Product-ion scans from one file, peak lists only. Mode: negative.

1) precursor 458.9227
59.0120(41); 72.0036(14); 78.9544(27); 96.9669(100); 168.9873(41); 174.9370(14); 195.0051(14); 228.9541(14); 245.0583(14); 252.9797(14); 252.9931(27); 272.9518(14); 278.8711(14); 321.0526(27); 332.8256(14); 350.8759(53); 350.8890(27); 396.8548(14)

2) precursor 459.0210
78.9569(22); 125.0369(7); 136.9617(69); 176.9897(5); 195.0031(40); 321.0449(100); 325.1910(3)

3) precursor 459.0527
59.0110(12); 72.0037(6); 78.9570(100); 115.0100(25); 148.9535(6); 166.9746(61); 230.0533(6); 247.0173(12); 247.0305(6); 291.0203(19); 291.0849(6); 422.8701(12)

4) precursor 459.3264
59.0120(9); 61.9854(8); 73.0251(1); 83.0478(1); 85.0246(1); 96.9558(1); 112.9831(1); 129.0902(1); 135.9440(1); 156.9340(1); 157.1203(1); 162.9362(1); 174.9574(1); 253.2140(1); 316.9280(1); 339.2009(1); 403.2641(1); 459.3261(100)

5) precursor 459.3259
59.0110(3); 61.9845(9); 83.0467(1); 85.0235(1); 96.9588(2); 112.9789(1); 116.9228(1); 143.1030(1); 154.9494(1); 156.9502(1); 162.9366(1); 171.0898(1); 174.9504(1); 316.9189(1); 325.1743(1); 339.2019(2); 440.9298(1); 459.3275(100)

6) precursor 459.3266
59.0120(9); 61.9854(8); 73.0251(1); 83.0478(1); 85.0246(1); 96.9558(1); 112.9831(1); 129.0902(1); 135.9440(1); 156.9340(1); 157.1203(1); 162.9362(1); 174.9574(1); 253.2140(1); 316.9280(1); 339.2009(1); 403.2641(1); 459.3261(100)

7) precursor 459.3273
42.0002(2); 42.9981(19); 59.0111(16); 274.8802(4); 275.8813(3); 284.9521(3); 300.9606(3); 302.9597(4); 378.8615(9); 379.8508(10); 380.8549(3); 396.8647(14); 397.8632(22); 398.8573(5); 422.8596(50); 423.8584(62); 441.8735(3); 459.3250(100)

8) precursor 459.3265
59.0109(3); 61.9866(11); 68.9928(2); 96.9572(1); 112.9831(1); 116.9241(1); 121.0252(1); 157.1186(1); 162.9362(1); 173.9586(1); 174.9500(1); 311.1773(1); 339.2062(1); 363.3258(1); 379.8740(1); 440.9198(1); 459.3293(100)

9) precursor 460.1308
41.9938(4); 121.9936(6); 138.9973(4); 154.0233(26); 165.0044(13); 176.0302(8); 197.0307(100); 220.0210(8); 265.1488(8)

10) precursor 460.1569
132.0033(6); 162.0425(6); 180.0685(6); 192.0527(100); 201.0829(11); 202.0848(6); 214.0317(6); 224.0646(6); 236.0744(48); 302.6861(6); 423.8697(6); 460.1580(11)

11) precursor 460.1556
59.0100(14); 61.9834(4); 88.0355(14); 112.0339(4); 115.0853(4); 130.0839(14); 192.0525(100); 201.0886(36); 236.0763(58); 239.0367(10); 258.0464(4); 299.0718(4)

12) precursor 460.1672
116.9213(25); 117.9262(25); 118.0451(100); 118.0603(25); 179.0512(25); 341.0984(51); 341.1088(25); 363.0859(25)

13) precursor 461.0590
59.0109(75); 61.9855(50); 122.9607(25); 147.0383(25); 157.1222(25); 168.0367(100); 179.0190(100); 193.0314(25); 211.0469(100); 274.8792(25); 317.8906(50); 361.8859(25); 361.9126(25); 425.1028(25)

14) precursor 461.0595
41.9946(30); 59.0131(45); 61.9855(30); 122.9560(15); 127.0121(15); 140.0445(15); 168.0403(100); 179.0227(99); 211.0448(82); 227.0286(15); 227.0476(15); 249.0101(15); 255.2298(15); 292.0046(30); 317.8857(15); 318.8845(15); 325.1939(45); 341.1057(15)

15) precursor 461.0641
59.0109(75); 61.9855(50); 122.9607(25); 147.0383(25); 157.1222(25); 168.0367(100); 179.0190(100); 193.0314(25); 211.0469(100); 274.8792(25); 317.8906(50); 361.8859(25); 361.9126(25); 425.1028(25)

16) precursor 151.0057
59.0109(100); 74.9876(5); 76.9859(4); 92.0248(69); 108.0177(39); 136.0144(47)

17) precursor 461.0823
59.0088(28); 78.9520(7); 88.0380(7); 96.9656(21); 159.0096(14); 159.1105(21); 159.1176(7); 168.9892(21); 201.0804(7); 203.1048(14); 204.0276(7); 247.0172(7); 247.0921(7); 273.0749(35); 290.9005(7); 291.0321(7); 291.0823(100); 326.9573(7)

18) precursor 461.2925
59.0111(28); 61.9857(18); 125.0295(9); 149.0342(9); 167.0546(9); 255.2349(100); 318.8753(9); 325.1796(28); 331.0450(18); 373.0561(9)

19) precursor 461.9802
59.0078(18); 60.0165(37); 160.0360(18); 160.0466(37); 204.0281(100); 372.9938(55); 373.9970(37); 388.9886(18); 389.9799(18); 389.9993(37); 461.9777(37)

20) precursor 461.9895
160.0322(34); 204.0237(34); 372.9931(100); 373.0202(34); 373.9963(66); 417.9825(34); 461.9828(34)

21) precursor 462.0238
59.0100(50); 252.0775(100); 295.0363(50); 318.0090(50)

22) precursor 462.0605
78.9595(75); 96.9684(25); 121.9656(25); 159.0043(25); 178.0012(25); 219.9688(25); 321.0504(25); 322.0467(25); 324.0464(25); 324.0666(25); 346.0468(100); 363.8531(25)

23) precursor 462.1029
59.0099(23); 144.0393(65); 188.0315(100); 190.0376(12); 259.9180(12); 318.8823(12); 407.9044(12)

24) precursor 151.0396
59.0110(100); 61.9856(5); 92.0276(4)

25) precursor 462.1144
59.0077(33); 78.9520(33); 96.9670(100); 168.9911(67); 174.9409(67); 291.0823(33); 292.0862(67); 333.0690(67); 353.8733(33); 444.1165(100)

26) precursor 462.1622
88.0353(40); 130.0484(100); 241.0643(20); 355.0775(40)

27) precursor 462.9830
59.0132(21); 87.9658(5); 94.9182(5); 123.9415(5); 125.9409(5); 125.9473(5); 140.9744(50); 142.9721(79); 144.9669(26); 173.0036(5); 176.9473(5); 178.9386(5); 193.9823(49); 195.9746(100); 197.9673(26); 223.0239(11); 248.9728(5); 250.9714(5)

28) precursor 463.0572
59.0099(15); 78.9557(100); 122.9608(8); 125.0292(8); 220.9667(38); 223.0278(8); 239.0386(23); 257.0419(8); 321.0504(8); 322.0517(8); 325.1763(15); 330.0571(8); 343.0259(15); 347.0471(78); 364.8467(15); 383.1051(8); 463.0568(23)

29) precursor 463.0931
59.0110(31); 205.0449(15); 221.0167(46); 265.0251(46); 283.0337(100); 367.1039(60); 367.1281(31)

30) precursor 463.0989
59.0110(51); 262.0644(100); 403.2478(51)

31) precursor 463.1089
59.0120(56); 78.9557(79); 96.9656(26); 165.0366(15); 198.9176(28); 233.1170(23); 253.0669(15); 277.1099(18); 289.0274(28); 321.0956(21); 325.1888(100); 365.0905(67); 383.0995(46); 426.8606(23); 427.0867(90); 445.0986(95); 445.1341(28); 463.1080(56)

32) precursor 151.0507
41.9956(29); 59.0110(100)

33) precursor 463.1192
59.0110(51); 262.0644(100); 403.2478(51)

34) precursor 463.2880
79.9538(1); 96.9574(21); 463.2896(100)

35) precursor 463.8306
79.9524(6); 96.9558(100); 97.9600(6); 126.8950(6); 221.0811(3); 223.0191(3); 273.7288(3); 326.1861(3); 355.3392(3); 449.2636(3)

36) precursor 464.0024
59.0120(30); 60.0165(15); 165.0367(15); 192.0484(30); 204.0256(20); 214.0312(15); 223.0278(15); 252.0124(15); 252.0703(15); 253.0737(15); 257.0396(15); 276.0110(20); 317.0058(30); 317.9757(100); 340.0053(100); 340.9632(20); 358.0158(20); 383.9926(35)

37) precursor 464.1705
59.0110(29); 89.0202(11); 100.0373(9); 101.0205(5); 119.0317(34); 142.0491(7); 200.0631(5); 224.0326(5); 243.0793(100); 254.9094(5); 272.1206(5)

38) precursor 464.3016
74.0213(4); 201.0865(1); 402.2962(1); 464.3048(100)

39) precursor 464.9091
42.9961(51); 59.0109(100); 112.9817(25); 282.9559(51); 288.9129(25); 340.9788(25); 342.9194(51); 384.9582(25); 428.9416(25); 428.9590(25); 428.9793(76); 446.9031(100); 464.9032(25)

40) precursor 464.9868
59.0110(23); 68.9883(5); 87.9683(18); 89.9679(9); 108.9165(5); 112.9743(5); 112.9878(5); 125.9409(9); 140.9760(25); 142.9687(67); 144.9669(23); 193.9685(18); 195.9765(100); 197.9712(89); 199.9640(9); 248.9794(9); 250.9736(14); 303.9759(9)

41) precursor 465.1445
59.0110(25); 61.9844(17); 112.9817(17); 134.0499(8); 135.0296(17); 136.0276(8); 164.0756(25); 206.0809(100); 287.1248(8); 428.9851(8)

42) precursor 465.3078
96.9573(100)

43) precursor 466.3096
96.9574(9); 466.3114(100)

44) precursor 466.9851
59.0110(13); 78.9558(13); 158.9214(100); 176.9323(21); 221.1547(8); 236.1001(17); 238.8914(17); 256.9590(8); 257.9586(8); 285.0677(8); 360.9344(8); 369.0101(28); 369.0344(8); 387.0288(21); 405.0392(8); 430.9320(8); 448.9645(8); 466.9784(21)

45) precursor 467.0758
59.0144(40); 89.0204(20); 125.0374(40); 227.0737(20); 268.9668(20); 341.1119(20); 347.1161(100)

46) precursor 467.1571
59.0121(13); 61.9834(13); 72.9893(6); 125.0326(19); 143.0309(6); 147.0454(38); 165.0514(100); 184.9832(6); 209.0587(6); 236.0980(6); 257.9248(6); 283.0815(13); 341.1944(13); 341.2151(6); 430.9583(6)

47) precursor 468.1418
160.0376(35); 204.0279(100)

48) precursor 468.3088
96.9558(4); 98.9511(7); 466.3135(72); 468.3091(100)

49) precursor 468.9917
41.9947(8); 59.0089(12); 61.9856(19); 124.0477(16); 125.0325(8); 134.0452(8); 140.0464(8); 146.9603(8); 165.0459(8); 165.0585(12); 166.0549(8); 167.0544(92); 191.0486(19); 258.9193(100); 259.9181(8); 284.9113(12); 432.9613(8); 450.9851(12)

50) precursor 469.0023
59.0078(100)

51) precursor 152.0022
45.9896(37); 59.0100(67); 60.0155(8); 61.9868(100); 79.9551(27); 80.9607(88); 105.0308(5); 121.0240(5); 122.0340(8)

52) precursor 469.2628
59.0067(15); 59.0143(29); 61.9801(15); 79.9526(15); 96.9575(100); 96.9630(58); 98.9514(15); 126.9001(93); 296.1265(15); 297.1534(72); 311.1682(72); 313.1562(15); 325.1945(29); 327.1786(15); 393.2307(15); 432.8915(15); 437.2372(58); 437.2578(29)

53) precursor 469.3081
96.9572(4); 98.9526(4); 466.3134(100); 469.3115(23)

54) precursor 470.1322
59.0099(15); 61.9856(51); 134.0436(91); 135.0461(6); 146.9637(6); 165.0566(20); 166.0585(7); 191.0544(10); 233.0637(25); 258.9238(38); 259.9226(75); 260.9188(18); 284.9160(8); 285.9210(7); 322.0822(6); 335.0696(7); 433.9690(9); 470.1305(100)

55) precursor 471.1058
59.0097(6); 61.9875(12); 259.9127(12); 303.0314(19); 314.0593(12); 328.0712(12); 357.0918(19); 369.0842(31); 371.0653(12); 371.0815(25); 384.1017(31); 398.0627(12); 400.0974(12); 410.0879(25); 414.0837(25); 414.1037(19); 428.0984(100); 471.0999(25)

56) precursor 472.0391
78.9557(32); 96.9655(49); 102.9986(13); 150.9755(19); 158.9228(100); 176.9319(61); 198.9967(19); 248.9546(19); 307.9904(43); 335.0048(19); 350.0171(19); 374.0555(26); 387.0169(39); 402.0227(26); 404.0394(26); 429.0226(32); 454.0374(26); 472.0420(70)

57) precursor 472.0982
56.9905(14); 132.0046(14); 337.0600(41); 339.0696(55); 365.0772(14); 472.0913(100)

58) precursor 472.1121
160.0378(43); 204.0261(100)

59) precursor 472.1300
105.0161(29); 131.0135(58); 145.0259(15); 233.0292(100); 251.0422(29); 251.1111(15); 334.0837(15)

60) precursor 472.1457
41.9946(25); 59.0120(25); 111.0172(100); 116.9256(25); 190.0393(51); 200.0530(25); 206.0848(51); 243.0616(25); 244.0645(25); 258.9256(51); 265.1461(51); 271.0707(76); 311.1600(25); 316.0671(25); 340.1009(51)

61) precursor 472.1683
89.0217(100); 130.0840(3); 161.0439(32); 172.0988(5); 178.0727(5); 294.0707(3); 310.1173(43)

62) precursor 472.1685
59.0098(51); 130.0500(100); 341.1081(51)

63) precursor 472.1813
78.9557(11); 132.0255(11); 156.0723(21); 173.0956(21); 210.0819(11); 210.0961(11); 211.0000(11); 211.0672(21); 227.1131(21); 227.1216(21); 253.0959(11); 271.1031(100); 287.0058(11); 289.1060(21)

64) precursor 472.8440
59.0099(4); 126.9016(100); 254.8134(12); 297.1581(4); 299.8706(9); 311.1729(7); 436.7970(9); 436.8204(4); 436.8410(4); 454.8727(4)

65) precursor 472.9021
78.9558(56); 148.9620(73); 156.9289(13); 166.9691(38); 176.9322(13); 226.9337(6); 243.0532(6); 268.8925(6); 278.8551(6); 286.9062(100); 288.8893(6); 288.9012(6); 305.0432(6); 338.9018(13); 348.8688(49); 418.8693(31); 418.8980(6)

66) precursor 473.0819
59.0110(4); 96.0051(15); 96.9698(34); 128.0326(65); 146.0398(15); 156.0304(4); 168.9930(11); 182.0448(15); 226.0280(9); 285.0723(100); 293.0824(4); 303.0739(6); 303.0983(6); 315.0606(4); 353.0507(4); 418.8407(4); 436.8175(4)

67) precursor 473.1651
147.0302(3); 192.0509(81); 236.0789(100)

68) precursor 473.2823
126.9031(15); 254.8154(3); 267.1422(1); 299.8753(3); 311.1653(1); 469.2911(4); 471.7715(1); 473.2872(100)

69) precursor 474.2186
88.0355(10); 183.0742(6); 272.1256(100); 464.2960(6)

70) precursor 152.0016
41.9964(12); 45.9904(15); 49.9999(3); 59.0109(100); 60.0153(34); 61.9832(3); 66.0315(3); 67.0202(3); 75.9871(3); 78.0321(3); 79.9536(78); 80.9642(12); 96.0435(3); 106.0393(3); 116.9271(3); 121.0221(3); 122.0336(28); 135.0279(3)

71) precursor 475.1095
59.0130(51); 78.9544(25); 138.9805(25); 153.9829(25); 154.9733(25); 158.9174(25); 194.0208(25); 258.9164(25); 291.9922(25); 301.0031(25); 314.8632(25); 336.8972(25); 351.1096(25); 360.9360(25); 376.8989(25); 395.0930(51); 457.0945(100); 475.1071(51)

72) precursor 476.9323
42.0019(15); 78.9557(46); 96.9669(97); 136.9585(15); 168.9909(46); 174.9444(15); 234.9154(46); 278.8430(15); 278.8594(31); 339.1958(31); 350.8706(75); 404.8943(15); 422.8954(100); 440.8697(15)

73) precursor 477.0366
59.0088(25); 78.9557(100); 96.9656(76); 133.0091(51); 138.9740(25); 154.9665(25); 160.9563(100); 195.0131(25); 198.9929(25); 234.9026(25); 241.0666(25); 255.0908(100); 314.9308(51); 321.0453(100); 339.1935(51); 381.0263(51); 440.9820(100); 458.9989(100)

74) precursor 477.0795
59.0120(9); 78.9569(25); 96.9696(52); 118.9504(5); 133.0073(5); 138.9788(22); 145.0747(9); 158.0026(5); 160.9597(100); 195.0070(9); 199.0005(18); 215.0954(5); 220.9747(5); 255.0905(22); 257.0955(9); 314.9329(9); 332.9533(9); 440.9931(9)
